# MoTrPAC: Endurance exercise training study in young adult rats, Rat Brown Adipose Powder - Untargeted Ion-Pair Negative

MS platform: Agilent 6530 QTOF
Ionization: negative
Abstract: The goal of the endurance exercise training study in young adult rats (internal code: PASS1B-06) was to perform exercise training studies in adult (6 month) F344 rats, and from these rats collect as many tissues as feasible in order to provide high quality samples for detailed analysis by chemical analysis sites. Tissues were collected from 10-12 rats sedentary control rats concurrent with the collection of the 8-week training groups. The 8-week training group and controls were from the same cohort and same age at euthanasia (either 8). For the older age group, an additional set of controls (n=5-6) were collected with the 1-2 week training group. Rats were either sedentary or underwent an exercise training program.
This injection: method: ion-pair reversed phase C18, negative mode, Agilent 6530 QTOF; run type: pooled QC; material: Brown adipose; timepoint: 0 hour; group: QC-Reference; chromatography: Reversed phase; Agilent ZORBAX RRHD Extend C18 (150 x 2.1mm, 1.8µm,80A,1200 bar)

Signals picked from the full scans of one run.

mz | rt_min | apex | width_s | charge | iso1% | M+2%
714.036 | 13.70 | 2.6e3 | 17 | - | - | -
724.045 | 13.72 | 3.2e3 | 16 | - | - | -
702.037 | 13.72 | 3.1e3 | 13 | - | - | -
826.036 | 13.72 | 3.0e3 | 36 | - | - | -
820.050 | 13.72 | 2.7e3 | 18 | - | - | -
798.054 | 13.72 | 2.3e3 | 39 | - | - | -
818.057 | 13.72 | 2.2e3 | 37 | - | - | -
800.055 | 13.72 | 2.1e3 | 50 | - | - | -
863.051 | 13.72 | 1.9e3 | 10 | - | - | -
796.060 | 13.72 | 1.9e3 | 5 | - | - | -
790.048 | 13.74 | 3.0e3 | 39 | - | - | -
704.045 | 13.74 | 2.6e3 | 17 | - | - | -
283.264 | 13.74 | 1.9e3 | 36 | - | - | -
774.049 | 13.75 | 2.4e3 | 13 | - | - | -
782.053 | 13.75 | 2.3e3 | 40 | - | - | -
812.035 | 13.75 | 2.2e3 | 34 | - | - | -
832.068 | 13.75 | 2.0e3 | 12 | - | - | -
485.011 | 13.75 | 1.9e3 | 7 | - | - | -
621.361 | 13.77 | 4.7e3 | 5 | - | - | -
280.159 | 13.77 | 4.5e3 | 20 | - | - | -
717.030 | 13.77 | 2.8e3 | 13 | - | - | -
580.392 | 13.77 | 2.6e3 | 10 | - | - | -
761.036 | 13.77 | 2.5e3 | 12 | - | - | -
736.052 | 13.77 | 2.5e3 | 6 | - | - | -
445.302 | 13.77 | 2.4e3 | 6 | - | - | -
505.001 | 13.77 | 2.3e3 | 11 | - | - | -
549.011 | 13.77 | 2.1e3 | 13 | - | - | -
231.943 | 13.79 | 7.8e3 | 79 | - | - | -
525.342 | 13.79 | 6.8e3 | 5 | 1 | 36 | -
515.314 | 13.79 | 6.1e3 | 5 | - | - | -
141.017 | 13.79 | 5.6e3 | 8 | - | - | -
796.494 | 13.79 | 5.1e3 | 5 | 1 | 52 | -
782.479 | 13.79 | 4.5e3 | 6 | 1 | 50 | -
728.046 | 13.79 | 2.8e3 | 5 | - | - | -
744.040 | 13.79 | 2.7e3 | 6 | - | - | -
682.029 | 13.79 | 2.3e3 | 11 | - | - | -
537.010 | 13.79 | 2.2e3 | 10 | - | - | -
358.198 | 13.79 | 2.1e3 | 11 | - | - | -
316.152 | 13.79 | 2.0e3 | 6 | - | - | -
828.049 | 13.79 | 1.9e3 | 11 | - | - | -
712.411 | 13.80 | 2.7e3 | 8 | - | - | -
583.009 | 13.80 | 2.7e3 | 11 | - | - | -
131.945 | 13.80 | 2.6e3 | 76 | - | - | -
255.232 | 13.80 | 2.4e3 | 27 | - | - | -
525.270 | 13.82 | 7.3e3 | 5 | 1 | 37 | -
953.042 | 13.82 | 5.2e3 | 54 | - | - | -
323.186 | 13.82 | 5.0e3 | 5 | - | - | -
627.018 | 13.82 | 2.8e3 | 11 | - | - | -
721.035 | 13.82 | 2.6e3 | 11 | - | - | -
738.044 | 13.82 | 2.4e3 | 12 | - | - | -
753.049 | 13.82 | 2.3e3 | 7 | - | - | -
531.004 | 13.82 | 2.2e3 | 10 | - | - | -
781.043 | 13.82 | 2.1e3 | 11 | - | - | -
590.030 | 13.82 | 1.9e3 | 7 | - | - | -
610.025 | 13.82 | 1.9e3 | 11 | - | - | -
675.022 | 13.84 | 2.8e3 | 9 | - | - | -
619.016 | 13.84 | 2.7e3 | 10 | - | - | -
662.036 | 13.84 | 2.4e3 | 11 | - | - | -
558.326 | 13.84 | 2.3e3 | 4 | - | - | -
779.042 | 13.84 | 2.1e3 | 9 | - | - | -
496.304 | 13.85 | 6.7e3 | 7 | - | - | -
673.021 | 13.85 | 2.8e3 | 10 | - | - | -
658.037 | 13.85 | 2.6e3 | 9 | - | - | -
327.163 | 13.85 | 2.4e3 | 5 | - | - | -
812.018 | 13.85 | 2.3e3 | 6 | - | - | -
808.049 | 13.85 | 2.2e3 | 16 | 1 | 69 | 81
551.007 | 13.85 | 2.1e3 | 10 | - | - | -
630.023 | 13.85 | 1.9e3 | 9 | - | - | -
727.028 | 13.87 | 3.0e3 | 7 | - | - | -
745.034 | 13.87 | 2.5e3 | 7 | - | - | -
833.047 | 13.87 | 1.9e3 | 12 | - | - | -
407.280 | 13.89 | 6.1e3 | 4 | - | - | -
514.360 | 13.89 | 3.9e3 | 4 | - | - | -
62.988 | 13.89 | 2.6e3 | 47 | - | - | -
1085.047 | 13.89 | 2.1e3 | 14 | - | - | -
585.007 | 13.89 | 2.1e3 | 5 | - | - | -
824.034 | 13.89 | 1.9e3 | 10 | - | - | -
905.744 | 13.90 | 2.3e3 | 6 | - | - | -
1039.230 | 13.90 | 2.3e3 | 8 | - | - | -
778.042 | 13.90 | 1.9e3 | 7 | - | - | -
426.260 | 13.92 | 4.6e3 | 5 | - | - | -
1135.052 | 13.92 | 2.3e3 | 10 | - | - | -
1103.049 | 13.92 | 2.1e3 | 14 | - | - | -
1181.054 | 13.92 | 2.1e3 | 12 | - | - | -
1171.067 | 13.92 | 1.9e3 | 9 | - | - | -
868.064 | 13.94 | 5.5e3 | 59 | - | - | -
473.219 | 13.94 | 3.7e3 | 14 | 1 | 37 | -
1151.054 | 13.94 | 2.5e3 | 13 | - | - | -
1081.045 | 13.94 | 2.4e3 | 9 | - | - | -
1145.056 | 13.94 | 2.4e3 | 9 | - | - | -
1065.045 | 13.94 | 2.3e3 | 9 | - | - | -
1193.060 | 13.94 | 2.2e3 | 11 | - | - | -
1133.056 | 13.94 | 2.1e3 | 4 | - | - | -
352.245 | 13.94 | 2.1e3 | 60 | - | - | -
995.973 | 13.94 | 2.1e3 | 58 | - | - | -
657.020 | 13.94 | 2.0e3 | 4 | - | - | -
1115.056 | 13.94 | 1.9e3 | 8 | - | - | -
1005.040 | 13.94 | 1.9e3 | 11 | - | - | -
1038.019 | 13.95 | 4.9e3 | 31 | 1 | 54 | -
467.286 | 13.95 | 3.1e3 | 13 | - | - | -
